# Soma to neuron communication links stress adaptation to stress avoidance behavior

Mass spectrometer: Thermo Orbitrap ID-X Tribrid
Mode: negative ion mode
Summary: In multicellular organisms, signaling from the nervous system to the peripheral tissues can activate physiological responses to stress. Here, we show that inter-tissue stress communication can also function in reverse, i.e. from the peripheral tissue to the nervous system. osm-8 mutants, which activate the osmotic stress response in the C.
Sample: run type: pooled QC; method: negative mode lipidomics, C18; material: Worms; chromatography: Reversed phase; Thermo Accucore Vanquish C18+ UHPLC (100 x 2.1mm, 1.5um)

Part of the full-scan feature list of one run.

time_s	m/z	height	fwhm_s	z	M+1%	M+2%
1045	421.2439	4.9e4	30	-	-	-
1045	425.3269	4.8e4	24	-	-	-
1045	387.2383	4.8e4	26	-	-	-
1045	353.2694	4.4e4	23	-	-	-
1045	441.2854	4.3e4	20	-	-	-
1047	315.1447	2.5e5	198	-	-	-
1047	971.7029	1.9e5	9	1	52	-
1047	892.6769	7.4e4	8	-	-	-
1047	862.6574	5.8e4	12	-	-	-
1047	374.1897	5.5e4	59	-	-	-
1047	397.3320	4.5e4	18	-	-	-
1047	595.5418	4.5e4	11	-	-	-
1048	880.6040	1.6e5	8	-	-	-
1048	343.1395	8.8e4	172	-	-	-
1048	355.2850	6.1e4	117	-	-	-
1048	457.2077	5.3e4	30	-	-	-
1050	757.6220	2.8e5	8	-	-	-
1050	760.5853	2.7e5	8	1	45	-
1050	844.6867	2.2e5	6	1	57	-
1050	986.7117	1.2e5	9	-	-	-
1050	682.5261	6.0e4	11	-	-	-
1050	641.5360	5.7e4	8	-	-	-
1050	547.3121	4.5e4	27	-	-	-
1053	770.6060	3.9e5	9	1	46	13
1053	730.5469	2.1e5	6	-	-	-
1053	730.5742	1.9e5	11	1	51	-
1053	827.5339	8.5e4	6	-	-	-
1054	672.5698	3.5e5	6	-	-	-
1054	758.6283	1.7e5	8	1	55	-
1054	783.5923	1.2e5	6	-	-	-
1054	1003.7289	7.4e4	9	1	68	-
1054	256.1998	5.6e4	59	-	-	-
1054	346.1585	4.3e4	55	-	-	-
1056	787.6317	1.2e5	8	-	-	-
1056	908.5962	9.2e4	6	-	-	-
1056	807.5858	7.6e4	6	-	-	-
1056	787.3763	5.0e4	9	-	-	-
1056	369.2827	4.4e4	24	-	-	-
1057	888.6687	2.6e5	9	-	-	-
1057	705.5670	1.7e5	8	1	58	-
1057	317.9766	5.3e4	26	-	-	-
1059	841.6398	3.1e5	6	1	51	-
1059	657.5783	3.1e5	6	1	40	-
1059	754.5647	2.4e5	6	1	51	-
1059	848.6162	8.2e4	6	-	-	-
1060	704.5959	2.2e5	6	-	-	-
1060	687.5567	1.8e5	6	-	-	-
1060	856.6874	1.7e5	6	-	-	-
1060	782.6089	1.1e5	6	-	-	-
1060	988.7353	1.0e5	6	-	-	-
1060	692.6197	6.0e4	20	-	-	-
1062	687.5886	2.7e5	6	1	39	-
1062	624.5928	2.2e5	6	-	-	-
1062	889.6720	2.1e5	11	1	50	-
1062	868.6037	2.0e5	9	1	59	-
1062	784.5754	1.5e5	6	-	-	-
1062	722.6299	1.1e5	9	-	-	-
1064	824.6162	3.3e5	8	1	59	-
1064	838.5931	1.9e5	8	1	51	-
1064	529.4626	1.0e5	53	-	-	-
1064	738.6322	8.7e4	6	-	-	-
1064	766.6159	5.3e4	9	-	-	-
1065	861.7054	3.2e5	9	1	61	-
1065	752.6402	1.9e5	8	1	54	-
1065	890.8524	1.9e5	6	1	66	-
1065	756.5424	1.6e5	6	-	-	-
1065	695.5938	1.3e5	5	-	-	-
1065	726.6246	1.0e5	8	-	-	-
1065	754.6548	8.8e4	12	-	-	-
1065	764.6400	8.0e4	6	-	-	-
1065	315.2176	5.6e4	24	-	-	-
1065	360.1741	4.7e4	66	-	-	-
1067	782.6507	3.5e5	8	1	51	-
1067	764.5703	1.8e5	6	1	68	-
1067	649.5890	1.7e5	6	-	-	-
1067	786.5529	1.6e5	8	1	45	-
1067	712.6088	1.5e5	6	-	-	-
1067	766.6550	1.3e5	6	1	49	-
1067	650.5925	1.2e5	6	-	-	-
1067	694.5982	1.2e5	6	-	-	-
1067	794.5810	1.2e5	8	-	-	-
1067	803.5798	9.3e4	11	-	-	-
1067	391.1605	7.7e4	50	-	-	-
1067	519.2444	7.4e4	72	-	-	-
1067	725.6059	7.0e4	6	-	-	-
1067	270.2518	6.9e4	41	-	-	-
1067	740.6405	6.8e4	11	-	-	-
1067	473.2744	6.3e4	52	-	-	-
1067	481.2287	5.9e4	93	-	-	-
1067	355.1394	5.0e4	58	-	-	-
1067	288.2923	4.7e4	8	-	-	-
1067	404.2004	4.4e4	37	-	-	-
1068	297.0469	1.9e5	6	-	-	-
1068	281.1394	6.2e4	157	-	-	-
1068	254.2204	5.9e4	50	-	-	-
1068	383.2072	5.3e4	44	-	-	-
1068	413.2906	4.7e4	53	-	-	-
1068	261.1706	4.6e4	27	-	-	-
1070	918.7236	2.3e5	6	-	-	-
1070	727.5723	1.5e5	6	-	-	-
1070	317.9766	6.7e4	90	-	-	-
1070	463.2545	5.0e4	120	-	-	-
1071	696.5414	7.4e4	8	-	-	-
1071	545.2600	5.1e4	17	-	-	-
1071	501.2337	4.9e4	56	-	-	-
1073	873.7055	4.0e5	11	1	57	16
1073	814.6770	2.6e5	6	-	-	-
1073	818.5784	2.1e5	6	-	-	-
1073	744.6353	1.4e5	6	-	-	-
1073	906.7327	1.1e5	11	-	-	-
1073	261.1341	6.9e4	217	-	-	-
1073	521.2601	5.5e4	93	-	-	-
1073	325.1292	4.4e4	17	-	-	-
1074	826.6755	3.4e5	8	1	65	-
1074	968.7008	3.0e5	6	1	64	-
1074	667.5515	2.3e5	11	-	-	-
1074	889.6722	2.1e5	6	1	64	-
1074	868.6032	2.0e5	6	-	-	-
1074	862.6531	1.2e5	6	-	-	-
1074	427.1969	5.3e4	55	-	-	-
1074	332.1431	4.8e4	55	-	-	-
1076	687.5564	2.3e5	8	-	-	-
1076	620.5620	1.3e5	8	-	-	-
1076	840.6085	1.1e5	6	1	58	-
1076	369.2642	5.0e4	55	-	-	-
1076	926.7207	4.4e4	6	-	-	-
1076	289.0343	4.3e4	55	-	-	-
1077	985.7187	2.0e5	9	1	62	-
1077	357.2278	5.8e4	159	-	-	-
1077	1067.7224	4.2e4	6	-	-	-
1079	812.6166	2.1e5	8	1	55	-
1079	902.6845	1.4e5	9	1	64	-
1079	719.5827	1.1e5	8	1	39	-
1079	906.6908	7.7e4	8	-	-	-
1079	339.1445	6.4e4	44	-	-	-
1079	876.6680	4.6e4	6	-	-	-
1079	341.9656	4.3e4	15	-	-	-
1080	858.7021	2.3e5	6	1	47	-
1080	1000.7266	1.4e5	6	-	-	-
1080	774.6010	1.1e5	6	-	-	-
1082	743.5824	1.3e5	8	-	-	-
1082	771.6374	7.5e4	6	-	-	-
1082	696.5962	4.4e4	6	-	-	-
1083	935.7424	1.6e5	8	1	58	-
1083	787.3759	4.8e4	12	-	-	-
1085	289.1655	7.4e4	55	-	-	-
1085	387.2383	4.5e4	23	-	-	-
1086	688.5804	2.5e5	6	-	-	-
1086	726.6242	1.8e5	6	-	-	-
1086	800.5686	1.2e5	6	-	-	-
1086	489.2338	8.9e4	149	-	-	-
1086	978.7515	8.0e4	11	-	-	-
1086	301.2170	8.0e4	20	-	-	-
1086	353.2693	6.0e4	24	-	-	-
1086	353.1603	4.8e4	15	-	-	-
1086	437.2388	4.7e4	46	-	-	-
1086	547.3121	4.6e4	24	-	-	-
1086	325.2746	4.6e4	46	-	-	-
1088	457.2076	5.5e4	20	-	-	-
1088	299.2226	4.2e4	24	-	-	-
1089	608.5969	3.4e5	6	-	-	-
1089	730.6349	2.4e5	6	-	-	-
1089	654.6036	1.2e5	8	-	-	-
1089	708.5861	8.2e4	8	-	-	-
1089	549.2914	5.2e4	76	-	-	-
1089	413.2540	4.3e4	20	-	-	-
1091	663.5565	3.3e5	8	-	-	-
1091	736.6455	3.1e5	8	1	45	-
1091	644.5750	2.8e5	6	-	-	-
1091	882.6191	2.4e5	6	1	49	-
1091	833.6481	2.0e5	6	-	-	-
1091	676.6237	7.5e4	6	-	-	-
1091	271.0822	5.3e4	56	-	-	-
1091	367.2486	4.2e4	20	-	-	-
1092	771.6098	1.0e5	6	-	-	-
1092	257.2396	7.5e4	32	-	-	-
1092	271.2277	7.1e4	222	-	-	-
1092	413.1813	5.9e4	98	-	-	-
1092	292.0250	4.7e4	24	-	-	-
1094	297.0469	3.9e5	6	-	-	-
1094	1028.7674	1.4e5	11	-	-	-
1094	407.1919	1.1e5	64	-	-	-
1094	952.7364	7.2e4	9	-	-	-
1094	453.2337	6.9e4	18	-	-	-
1094	295.2277	6.6e4	187	-	-	-
1094	311.2590	6.3e4	85	-	-	-
1094	443.1918	5.7e4	145	-	-	-
1094	470.1876	5.3e4	23	-	-	-
1094	471.2232	5.2e4	123	-	-	-
1094	427.3062	4.5e4	70	-	-	-
1095	917.7311	3.6e5	8	1	68	27
1095	906.8480	3.3e5	5	1	55	-
1095	710.5772	2.4e5	6	-	-	-
1095	303.1084	7.9e4	44	-	-	-
1095	261.0978	6.3e4	137	-	-	-
1095	399.1656	6.0e4	37	-	-	-
1095	347.2071	5.9e4	97	-	-	-
1095	413.2902	5.6e4	18	-	-	-
1095	376.2054	5.3e4	20	-	-	-
1095	403.2698	5.2e4	148	-	-	-
1095	343.2486	4.3e4	50	-	-	-
1097	810.6823	2.1e5	8	1	49	-
1097	693.6137	2.0e5	5	-	-	-
1097	742.6194	2.0e5	6	-	-	-
1097	714.6532	1.9e5	6	-	-	-
1097	740.6401	1.8e5	6	-	-	-
1097	739.6200	1.7e5	8	-	-	-
1097	762.6229	1.1e5	6	-	-	-
1097	283.2567	8.2e4	12	-	-	-
1097	770.4708	8.2e4	9	-	-	-
1097	421.2439	6.6e4	24	-	-	-
1097	355.2122	5.8e4	107	-	-	-
1097	388.2054	4.6e4	27	-	-	-
1099	780.5810	4.0e5	6	-	-	-
1099	800.5686	2.9e5	6	-	-	-
1099	808.5962	1.7e5	6	-	-	-
1099	874.6347	1.7e5	6	-	-	-
1099	491.2494	1.1e5	44	-	-	-
1099	724.6091	1.0e5	6	-	-	-
1099	432.2317	5.2e4	59	-	-	-
1099	447.2596	5.1e4	117	-	-	-
1099	491.2858	4.6e4	139	-	-	-
1100	824.6601	2.8e5	11	1	62	18
1100	758.5783	9.0e4	14	1	46	-
1100	289.1655	7.0e4	66	-	-	-
1100	329.1968	6.3e4	171	-	-	-
1100	501.3066	5.4e4	105	-	-	-
1102	718.6115	3.5e5	6	1	51	-
1102	840.6902	2.6e5	6	-	-	-
1102	451.4516	2.6e5	6	-	-	-
1102	804.6716	2.4e5	6	-	-	-
1102	903.6877	1.6e5	6	-	-	-
1102	772.6212	6.1e4	6	-	-	-
1102	1492.9366	4.8e4	6	-	-	-
1102	383.1708	4.5e4	43	-	-	-
1103	887.7212	3.0e5	9	1	49	-
1105	826.6324	1.7e5	8	1	56	-
1105	708.6142	1.5e5	6	-	-	-
1106	932.7403	2.6e5	8	1	67	-
1106	966.7517	1.5e5	11	1	67	-
1108	788.6166	7.8e4	6	-	-	-
1108	758.4701	7.8e4	14	2	92	-
1108	1016.7683	7.3e4	6	-	-	-
1111	771.4782	2.4e5	12	2	147	-
1111	712.6467	2.1e5	6	-	-	-
1111	669.5673	5.3e4	6	-	-	-
1111	371.2798	4.5e4	160	-	-	-
1111	485.2389	4.3e4	21	-	-	-
1112	949.7575	8.1e4	6	1	69	-
1112	373.2227	6.5e4	134	-	-	-
1112	399.2748	5.5e4	53	-	-	-
1112	305.1240	4.8e4	41	-	-	-
1112	459.2962	4.6e4	9	-	-	-
1112	696.5863	4.4e4	14	-	-	-
1112	538.3493	4.4e4	9	-	-	-
1112	728.5593	4.3e4	23	-	-	-
1112	353.2693	4.3e4	123	-	-	-
1112	515.2495	4.3e4	84	-	-	-
1112	507.2444	4.3e4	46	-	-	-
1114	786.6609	4.1e5	6	1	62	-
1114	697.6094	3.4e5	8	-	-	-
1114	876.6477	2.5e5	6	1	52	-
1114	702.5965	2.4e5	6	-	-	-
1114	299.2227	5.5e4	32	-	-	-
1114	431.2647	4.5e4	21	-	-	-
1114	349.1864	4.4e4	23	-	-	-
1114	591.3384	4.4e4	41	-	-	-
1114	253.1808	4.3e4	17	-	-	-
1115	677.5721	7.7e4	6	-	-	-
1117	797.6518	2.8e5	6	1	50	-
1117	917.7038	5.9e4	6	-	-	-
1117	992.7673	5.6e4	17	-	-	-
1117	256.1998	4.9e4	20	-	-	-
1118	685.6095	3.5e5	6	1	39	-
1118	782.5964	2.6e5	6	1	56	-
1118	297.0470	2.4e5	6	-	-	-
1118	759.6460	2.3e5	6	-	-	-
1118	980.7673	1.9e5	8	1	69	-
1120	715.6201	2.0e5	6	-	-	-
1120	954.7511	1.6e5	8	1	62	-
1120	901.7368	1.2e5	8	1	50	-
1121	652.6242	2.5e5	6	1	58	-
1123	710.6298	3.0e5	8	1	56	-
1123	329.2332	7.9e4	46	-	-	-
1123	1012.7720	7.6e4	8	-	-	-
1123	299.0060	7.4e4	24	-	-	-
1123	765.9795	7.1e4	8	-	-	-
1123	501.2702	5.8e4	98	-	-	-
1123	318.1637	5.5e4	123	-	-	-
1123	531.3171	5.1e4	50	-	-	-
1123	297.2069	4.8e4	129	-	-	-
1123	473.2745	4.7e4	96	-	-	-
1124	634.6126	3.7e5	6	1	57	-
1124	778.6167	3.6e5	6	1	52	-
1124	776.6375	2.7e5	6	-	-	-
1124	748.6059	2.1e5	6	-	-	-
1124	680.6190	1.8e5	6	-	-	-
1124	814.5840	1.5e5	6	-	-	-
1124	822.6123	1.3e5	6	-	-	-
1124	810.6821	1.2e5	11	-	-	-
1124	740.6401	1.1e5	5	-	-	-
1124	459.2230	8.7e4	186	-	-	-
1124	449.2025	8.6e4	87	-	-	-
1124	359.1344	6.6e4	43	-	-	-
1124	1493.9486	6.4e4	15	1	92	-
1124	369.1915	5.8e4	128	-	-	-
1124	547.3121	5.7e4	52	-	-	-
1124	341.1234	5.2e4	38	-	-	-
1124	390.1847	5.1e4	87	-	-	-
1124	434.2109	4.9e4	70	-	-	-
1124	397.2228	4.8e4	40	-	-	-
1124	385.2955	4.8e4	17	-	-	-
1124	294.1790	4.4e4	41	-	-	-
1124	425.3269	4.3e4	40	-	-	-
1124	416.2367	4.2e4	37	-	-	-
1126	814.6318	3.6e5	6	1	42	14
1126	395.1919	8.8e4	96	-	-	-
1126	319.1396	7.3e4	111	-	-	-
1126	443.2648	5.5e4	111	-	-	-
1126	325.1291	5.5e4	79	-	-	-
1126	919.7233	5.4e4	15	-	-	-
1126	330.1638	5.3e4	37	-	-	-
1126	988.7726	5.1e4	18	-	-	-
1126	445.2803	4.4e4	38	-	-	-
1127	838.6746	3.2e5	8	1	52	-
1127	651.5565	2.9e5	6	-	-	-
1127	759.4777	1.2e5	11	2	93	-
1127	810.6436	1.1e5	6	-	-	-
1127	721.5982	1.0e5	12	1	57	-
1127	437.2389	4.8e4	46	-	-	-
1129	1028.7672	3.2e5	6	1	72	-
1129	1006.7826	6.5e4	20	1	68	-
1129	840.6481	5.8e4	6	-	-	-
1129	841.6500	5.8e4	6	-	-	-
1129	471.2596	4.6e4	122	-	-	-
1131	695.5828	1.9e5	9	1	48	-
1131	946.7556	1.8e5	5	1	75	-
1131	1002.7513	1.4e5	11	1	82	-
1132	969.7704	7.2e4	6	-	-	-
1132	1015.7917	4.3e4	6	-	-	-
1134	295.1186	4.2e4	35	-	-	-
1135	772.4857	3.5e5	12	2	105	-
1135	1030.7815	1.4e5	8	-	-	-
1137	355.1394	4.6e4	70	-	-	-
1138	297.0469	2.3e5	8	-	-	-
1138	779.6759	1.5e5	6	-	-	-
1138	515.2858	4.6e4	43	-	-	-
1138	487.2910	4.4e4	43	-	-	-
1140	714.6166	3.3e5	6	-	-	-
1141	665.5722	3.0e5	8	-	-	-
1141	828.6476	1.4e5	12	1	63	-
1143	1016.7672	3.1e5	8	1	72	24
1143	796.6119	1.6e5	9	1	57	-
1143	938.7565	5.3e4	9	-	-	-
1144	672.6064	1.8e5	6	-	-	-
1144	959.7540	1.5e5	8	1	62	-
1144	636.6267	1.5e5	6	-	-	-
1144	709.5983	1.4e5	8	1	48	-
1144	1004.7672	1.0e5	11	1	49	-
1144	966.7513	9.5e4	9	1	67	-
1144	327.2175	7.9e4	102	-	-	-
1144	387.0258	7.7e4	58	-	-	-
1144	630.5826	5.5e4	11	-	-	-
1144	297.1706	5.5e4	68	-	-	-
1144	479.4828	5.4e4	11	-	-	-
1144	929.7437	5.0e4	17	-	-	-
1144	283.2747	4.4e4	12	-	-	-
1144	397.3319	4.2e4	103	-	-	-
1146	811.7023	3.1e5	6	1	66	-
1146	710.6303	2.1e5	6	-	-	-
1146	1046.6881	1.8e5	6	-	-	-
1146	305.0229	1.4e5	98	-	-	-
1146	1018.6564	1.1e5	6	1	70	-
1146	920.4055	1.1e5	6	-	-	-
1146	1030.7828	1.0e5	8	-	-	-
1146	259.0821	7.3e4	128	-	-	-
1146	933.7387	7.1e4	6	1	53	-
1146	283.2559	6.0e4	18	-	-	-
1146	945.7381	5.4e4	23	-	-	-
1146	369.2642	5.2e4	107	-	-	-
1146	341.2693	4.4e4	102	-	-	-
1147	968.7657	1.6e5	8	1	70	-
1147	1495.9633	1.0e5	9	1	89	-
1147	962.9098	8.5e4	6	-	-	-
1147	349.1500	6.4e4	110	-	-	-
1147	273.1706	5.8e4	90	-	-	-
1147	754.6554	5.5e4	14	-	-	-
1147	481.2287	5.2e4	66	-	-	-
1147	766.9872	4.9e4	8	-	-	-
1149	800.6762	4.0e5	9	1	51	-
1149	783.6345	5.5e4	9	-	-	-
1149	316.1481	5.2e4	99	-	-	-
1149	457.2076	5.0e4	84	-	-	-
1150	711.6259	2.8e5	8	-	-	-
1150	852.6903	1.3e5	8	1	54	-
1150	315.1084	5.1e4	120	-	-	-
1150	383.1707	4.5e4	74	-	-	-
1150	383.2071	4.3e4	80	-	-	-
1152	773.6612	2.9e5	11	1	49	-
1152	854.6626	2.2e5	8	1	69	-
